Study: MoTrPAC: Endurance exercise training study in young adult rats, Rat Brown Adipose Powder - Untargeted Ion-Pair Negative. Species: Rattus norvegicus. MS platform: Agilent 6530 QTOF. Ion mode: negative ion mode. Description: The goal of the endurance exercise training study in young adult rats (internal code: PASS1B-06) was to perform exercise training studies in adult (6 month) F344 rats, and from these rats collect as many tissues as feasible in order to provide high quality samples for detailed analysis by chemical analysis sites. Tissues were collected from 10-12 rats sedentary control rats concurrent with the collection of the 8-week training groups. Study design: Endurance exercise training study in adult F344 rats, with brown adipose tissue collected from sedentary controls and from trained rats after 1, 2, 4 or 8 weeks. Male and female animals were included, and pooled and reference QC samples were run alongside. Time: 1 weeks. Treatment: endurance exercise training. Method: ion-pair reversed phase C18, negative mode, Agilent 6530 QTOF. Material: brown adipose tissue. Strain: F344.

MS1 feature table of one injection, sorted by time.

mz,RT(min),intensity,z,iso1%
816.047,8.60,3.3e3,-,-
879.038,8.60,3.0e3,-,-
835.058,8.60,2.4e3,1,43
516.011,8.62,9.3e3,1,20
130.944,8.62,4.6e3,-,-
885.056,8.62,3.7e3,-,-
600.989,8.62,3.4e3,-,-
1011.310,8.62,3.2e3,1,51
594.972,8.62,2.3e3,-,-
116.929,8.64,2.6e3,-,-
656.175,8.64,2.3e3,1,47
535.018,8.64,2.0e3,-,-
546.065,8.65,4.3e3,1,36
394.090,8.65,2.8e3,1,29
161.914,8.67,5.3e3,-,-
668.230,8.67,2.2e3,1,30
855.226,8.67,2.0e3,-,-
381.009,8.68,2.5e3,-,-
132.923,8.73,2.1e3,-,-
869.214,8.77,1.0e4,1,32
954.191,8.77,2.1e3,1,33
219.978,8.80,4.1e3,-,-
141.017,8.82,4.2e3,-,-
383.983,8.82,2.2e3,-,-
254.982,8.82,2.2e3,-,-
390.134,8.83,2.8e3,1,30
59.014,8.85,3.9e3,-,-
301.980,8.85,2.6e3,-,-
280.158,8.88,4.0e3,-,-
326.193,8.90,2.1e3,1,28
486.877,8.92,2.0e3,-,-
143.991,8.93,3.6e3,-,-
225.927,8.95,4.9e3,-,-
115.921,8.95,2.1e3,-,-
124.984,8.97,3.3e3,-,-
222.952,8.97,2.1e3,-,-
389.130,8.98,2.7e3,-,-
328.045,9.00,7.5e3,-,-
245.034,9.00,2.5e3,-,-
940.199,9.03,5.4e3,1,37
980.188,9.03,4.4e3,1,57
740.085,9.03,3.4e3,1,30
734.068,9.03,2.9e3,-,-
962.183,9.03,2.4e3,-,-
958.207,9.05,1.0e4,1,59
711.069,9.05,9.8e3,-,-
671.077,9.05,2.7e3,-,-
731.102,9.05,2.7e3,-,-
756.050,9.05,2.7e3,1,31
305.070,9.05,2.4e3,2,48
939.200,9.05,2.3e3,-,-
844.359,9.07,2.6e3,1,57
57.976,9.07,2.4e3,-,-
762.066,9.07,2.2e3,-,-
928.210,9.07,2.1e3,2,78
667.063,9.08,5.3e3,1,28
261.072,9.08,2.0e3,-,-
661.127,9.10,6.9e3,1,26
247.057,9.10,3.3e3,-,-
395.088,9.12,4.9e3,-,-
485.102,9.13,7.1e3,-,-
1043.695,9.15,5.8e3,2,83
1149.208,9.15,5.6e3,2,70
938.177,9.15,5.0e3,-,-
940.152,9.18,3.9e3,-,-
54.110,9.18,2.6e3,-,-
59.602,9.18,2.5e3,-,-
271.984,9.18,2.4e3,-,-
54.160,9.18,2.0e3,-,-
1132.180,9.18,2.0e3,-,-
1124.853,9.20,9.9e3,1,15
1195.532,9.20,9.5e3,1,15
1150.688,9.20,8.5e3,1,31
519.042,9.20,5.7e3,1,15
1185.241,9.20,5.1e3,1,38
308.004,9.20,4.5e3,-,-
883.120,9.20,3.9e3,-,-
77.039,9.20,3.6e3,-,-
117.333,9.20,3.0e3,-,-
76.994,9.20,3.0e3,-,-
51.541,9.20,2.7e3,-,-
59.483,9.20,2.6e3,-,-
59.522,9.20,2.4e3,-,-
59.562,9.20,2.3e3,-,-
51.467,9.20,2.3e3,-,-
68.025,9.20,2.2e3,-,-
68.066,9.20,2.1e3,-,-
834.131,9.20,2.1e3,-,-
1045.169,9.22,9.4e3,1,23
1125.190,9.22,6.1e3,-,-
120.981,9.22,5.0e3,-,-
1045.671,9.22,4.8e3,-,-
1151.190,9.22,4.6e3,-,-
309.954,9.22,4.0e3,-,-
974.206,9.22,3.8e3,1,31
387.972,9.22,3.1e3,-,-
988.638,9.22,2.9e3,-,-
730.077,9.22,2.8e3,-,-
1094.150,9.22,2.5e3,-,-
51.505,9.22,2.3e3,-,-
923.102,9.23,7.4e3,1,30
939.652,9.23,7.0e3,1,25
483.021,9.23,3.7e3,-,-
564.064,9.23,2.7e3,-,-
694.057,9.23,2.4e3,-,-
158.926,9.25,3.1e3,-,-
200.947,9.25,2.2e3,-,-
854.128,9.27,8.7e3,1,20
960.146,9.27,8.1e3,1,20
536.069,9.27,6.3e3,1,18
629.135,9.27,4.8e3,1,24
1092.119,9.28,8.5e3,1,29
1181.672,9.28,6.5e3,1,32
970.638,9.28,5.1e3,2,69
399.046,9.28,4.4e3,-,-
1076.655,9.28,3.9e3,-,-
1182.173,9.28,3.9e3,1,26
854.629,9.28,3.2e3,2,55
1189.650,9.28,2.4e3,-,-
1073.147,9.28,2.1e3,1,55
459.014,9.28,2.0e3,-,-
1084.139,9.28,2.0e3,-,-
881.085,9.30,6.3e3,1,29
311.977,9.30,5.4e3,-,-
670.048,9.30,5.2e3,-,-
523.012,9.30,4.1e3,-,-
1114.103,9.30,3.9e3,1,26
232.011,9.30,3.4e3,-,-
557.092,9.30,3.3e3,-,-
1192.663,9.30,2.7e3,2,83
1087.148,9.30,2.4e3,-,-
981.629,9.30,2.2e3,-,-
198.918,9.30,2.1e3,-,-
163.937,9.32,5.6e3,-,-
1120.118,9.32,5.0e3,1,29
909.081,9.32,4.7e3,1,21
295.006,9.32,4.2e3,-,-
404.149,9.32,3.6e3,1,27
903.070,9.32,3.0e3,-,-
181.947,9.32,2.8e3,-,-
322.044,9.32,2.6e3,-,-
506.041,9.32,2.4e3,-,-
768.126,9.32,2.4e3,1,48
1035.211,9.33,1.0e4,-,-
846.157,9.33,6.8e3,1,42
1057.184,9.33,6.0e3,-,-
528.023,9.33,3.9e3,-,-
761.041,9.33,2.8e3,-,-
635.122,9.33,2.7e3,-,-
1079.173,9.33,2.6e3,-,-
837.087,9.35,6.2e3,1,27
1026.140,9.35,5.9e3,1,25
1048.123,9.35,4.9e3,1,38
698.117,9.35,4.6e3,-,-
987.120,9.37,7.3e3,-,-
622.070,9.37,6.9e3,1,24
1009.102,9.37,5.8e3,1,42
820.049,9.37,4.1e3,-,-
1031.083,9.37,3.1e3,1,35
626.051,9.37,2.8e3,-,-
1198.153,9.37,2.7e3,-,-
1131.104,9.38,7.4e3,1,35
289.018,9.38,6.2e3,-,-
1051.133,9.38,3.3e3,1,28
1170.124,9.38,2.9e3,-,-
672.007,9.38,2.5e3,-,-
1153.085,9.38,2.5e3,1,42
217.992,9.38,2.2e3,-,-
1028.147,9.40,7.2e3,1,30
817.111,9.40,5.5e3,1,28
706.000,9.42,3.1e3,-,-
861.074,9.43,9.1e3,1,32
1050.128,9.43,7.1e3,-,-
691.052,9.43,6.4e3,1,27
707.017,9.43,4.7e3,1,28
1072.109,9.43,4.1e3,-,-
704.043,9.43,3.1e3,1,30
644.029,9.43,2.5e3,-,-
713.034,9.45,9.4e3,1,27
346.056,9.45,6.1e3,-,-
710.058,9.45,2.9e3,1,31
946.051,9.45,2.8e3,-,-
798.012,9.47,3.6e3,-,-
174.041,9.48,9.8e3,-,-
386.033,9.48,3.4e3,1,31
259.018,9.50,4.3e3,-,-
112.985,9.50,2.0e3,-,-
698.123,9.52,5.6e3,1,26
141.017,9.53,2.5e3,-,-
128.017,9.53,2.3e3,-,-
219.978,9.53,2.2e3,-,-
633.126,9.53,1.9e3,1,38
673.052,9.55,4.5e3,1,25
217.004,9.55,3.0e3,-,-
821.092,9.55,2.7e3,-,-
799.109,9.55,2.5e3,1,43
421.102,9.55,2.0e3,-,-
610.056,9.57,2.3e3,1,28
514.325,9.57,2.1e3,-,-
225.926,9.58,2.1e3,-,-
618.086,9.60,8.7e3,1,26
124.984,9.60,3.3e3,-,-
161.914,9.60,2.9e3,-,-
402.012,9.62,2.1e3,-,-
404.150,9.63,9.4e3,1,19
143.991,9.63,2.2e3,-,-
813.065,9.65,3.5e3,1,40
659.008,9.65,3.3e3,1,34
1161.100,9.67,8.1e3,1,46
750.002,9.67,5.1e3,1,25
1183.083,9.67,3.4e3,1,37
687.051,9.67,3.1e3,1,27
382.101,9.67,2.4e3,-,-
834.979,9.67,2.3e3,-,-
656.033,9.67,2.0e3,-,-
682.129,9.68,7.5e3,1,32
788.069,9.68,6.1e3,1,32
810.050,9.68,4.2e3,1,35
207.015,9.68,3.8e3,-,-
1001.089,9.70,3.8e3,-,-
1023.070,9.70,3.1e3,1,48
590.091,9.72,8.5e3,1,21
160.043,9.72,4.8e3,-,-
526.995,9.72,3.3e3,-,-
115.004,9.72,2.3e3,-,-
962.068,9.72,2.1e3,1,28
678.097,9.73,4.0e3,1,35
766.044,9.73,2.4e3,-,-
487.974,9.73,2.1e3,-,-
463.999,9.75,2.1e3,-,-
184.987,9.77,7.9e3,-,-
370.980,9.77,4.5e3,-,-
369.277,9.77,3.8e3,1,22
1146.068,9.77,2.2e3,-,-
764.051,9.78,1.0e4,1,22
928.061,9.78,8.9e3,1,33
59.015,9.78,5.9e3,-,-
953.104,9.78,4.7e3,1,39
543.083,9.78,4.5e3,-,-
137.039,9.78,3.7e3,-,-
950.042,9.78,3.6e3,-,-
849.029,9.78,3.2e3,-,-
119.036,9.78,2.3e3,-,-
975.085,9.78,2.2e3,1,56
379.073,9.78,2.0e3,-,-
282.954,9.80,3.3e3,-,-
1057.953,9.82,6.6e3,1,23
216.911,9.82,3.8e3,-,-
1079.937,9.82,3.3e3,-,-
456.809,9.82,2.0e3,-,-
670.050,9.83,3.0e3,1,19
336.860,9.83,2.5e3,-,-
1001.986,9.85,5.5e3,-,-
973.122,9.85,3.9e3,-,-
194.928,9.87,9.7e3,-,-
904.018,9.87,6.1e3,-,-
696.144,9.87,5.8e3,1,30
806.049,9.87,5.0e3,-,-
436.956,9.87,2.9e3,-,-
662.103,9.88,6.5e3,1,27
1124.063,9.88,6.2e3,1,44
955.121,9.88,4.0e3,-,-
1189.116,9.88,3.8e3,-,-
360.972,9.88,3.7e3,-,-
771.078,9.88,3.5e3,-,-
540.055,9.88,3.4e3,-,-
725.097,9.88,2.3e3,-,-
1048.079,9.88,2.1e3,-,-
545.974,9.92,5.0e3,-,-
973.003,9.92,4.4e3,1,31
678.987,9.92,3.2e3,1,15
1127.999,9.92,2.9e3,-,-
345.011,9.92,2.7e3,-,-
1169.096,9.92,2.3e3,1,37
596.021,9.92,2.1e3,-,-
717.025,9.93,9.8e3,1,17
637.059,9.93,5.2e3,1,26
1135.111,9.93,5.2e3,1,49
772.040,9.93,3.8e3,-,-
441.042,9.93,3.8e3,-,-
1089.128,9.93,3.8e3,1,38
809.983,9.93,3.5e3,-,-
951.020,9.93,2.8e3,-,-
1129.096,9.93,2.4e3,-,-
514.325,9.95,1.0e4,1,36
180.034,9.95,5.8e3,-,-
891.002,9.95,4.5e3,1,38
905.963,9.95,4.5e3,1,25
530.008,9.95,3.9e3,-,-
629.045,9.95,3.6e3,-,-
525.948,9.95,3.0e3,-,-
1021.089,9.95,2.9e3,1,49
1064.090,9.95,2.7e3,1,43
1086.267,9.95,2.3e3,1,48
868.072,9.95,2.3e3,-,-
1056.071,9.95,2.2e3,-,-
532.982,9.97,1.0e4,1,18
612.016,9.97,2.6e3,-,-
1086.069,9.97,2.5e3,1,35
912.983,9.97,2.5e3,1,34
977.934,9.97,2.0e3,-,-
780.034,9.98,6.3e3,1,26
918.998,9.98,4.2e3,1,31
553.902,9.98,3.8e3,-,-
980.931,9.98,3.0e3,1,46
617.960,9.98,2.6e3,-,-
659.039,9.98,2.6e3,-,-
978.932,9.98,2.5e3,-,-
614.927,9.98,2.4e3,1,29
670.961,9.98,2.1e3,-,-
353.005,10.00,3.6e3,-,-
662.013,10.02,4.6e3,-,-
275.997,10.02,4.2e3,-,-
673.969,10.02,3.7e3,1,21
435.958,10.02,3.7e3,-,-
405.029,10.03,5.8e3,-,-
405.071,10.03,2.2e3,-,-
297.979,10.05,2.7e3,-,-
213.001,10.05,2.4e3,-,-
1089.186,10.07,3.0e3,1,42
873.245,10.07,2.9e3,1,39
1111.168,10.07,2.7e3,1,33
246.017,10.08,5.1e3,-,-
684.139,10.10,8.1e3,1,28
617.242,10.12,6.3e3,1,32
493.107,10.12,2.9e3,1,21
916.211,10.12,2.3e3,1,46
611.144,10.13,4.8e3,-,-
871.228,10.15,7.4e3,1,41
376.099,10.17,2.1e3,1,28
338.988,10.18,4.4e3,-,-
455.097,10.20,7.9e3,1,22
942.247,10.20,6.8e3,1,39
399.099,10.20,5.0e3,1,22
141.017,10.20,2.4e3,-,-
143.991,10.20,2.0e3,-,-
124.984,10.21,5.1e3,-,-
280.159,10.23,2.4e3,1,29
217.003,10.25,2.9e3,-,-
422.088,10.31,3.4e3,1,35
225.926,10.35,3.4e3,-,-
966.004,10.35,2.2e3,-,-
764.555,10.35,2.1e3,-,-
996.012,10.36,5.3e3,-,-
1051.947,10.36,5.2e3,1,33
1062.021,10.36,2.2e3,-,-
345.134,10.40,5.9e3,-,-
360.105,10.41,2.3e3,-,-
388.061,10.43,5.5e3,1,20
410.042,10.43,4.3e3,1,35
403.008,10.43,3.1e3,-,-
495.019,10.43,2.8e3,-,-
629.153,10.43,2.1e3,-,-
347.047,10.43,2.0e3,-,-
326.193,10.45,3.9e3,-,-
305.042,10.45,2.5e3,-,-
638.867,10.45,2.3e3,-,-
464.098,10.46,8.8e3,-,-
486.080,10.46,2.8e3,-,-
306.077,10.46,2.8e3,-,-
161.913,10.51,2.5e3,-,-
484.049,10.51,2.0e3,-,-
462.067,10.53,4.3e3,-,-
656.831,10.53,2.9e3,-,-
571.854,10.55,4.2e3,-,-
130.944,10.55,2.5e3,-,-
741.810,10.55,2.1e3,-,-
515.090,10.56,9.7e3,1,25
600.067,10.56,6.6e3,-,-
798.235,10.56,5.6e3,1,43
612.947,10.56,5.1e3,1,19
509.140,10.56,3.5e3,-,-
634.929,10.56,3.3e3,-,-
512.115,10.56,3.2e3,-,-
685.046,10.56,3.0e3,-,-
883.213,10.56,2.9e3,1,45
795.260,10.56,2.7e3,-,-
443.065,10.56,2.6e3,-,-
1081.382,10.56,2.4e3,1,47
594.049,10.56,2.3e3,-,-
509.072,10.56,2.3e3,-,-
877.197,10.56,2.2e3,-,-
530.037,10.56,2.1e3,-,-
968.189,10.56,2.0e3,-,-
316.921,10.58,4.1e3,-,-
486.876,10.58,3.9e3,-,-
770.022,10.58,2.5e3,-,-
401.898,10.60,3.9e3,-,-
719.908,10.60,2.7e3,-,-
503.958,10.60,2.4e3,-,-
503.122,10.60,2.4e3,-,-
231.943,10.60,2.3e3,-,-
465.105,10.60,2.2e3,-,-
527.971,10.61,8.3e3,-,-
443.125,10.61,7.6e3,1,18
991.115,10.61,3.0e3,1,31
347.148,10.63,6.4e3,1,19
877.924,10.63,4.3e3,-,-
962.903,10.63,2.7e3,-,-
411.148,10.63,2.6e3,-,-
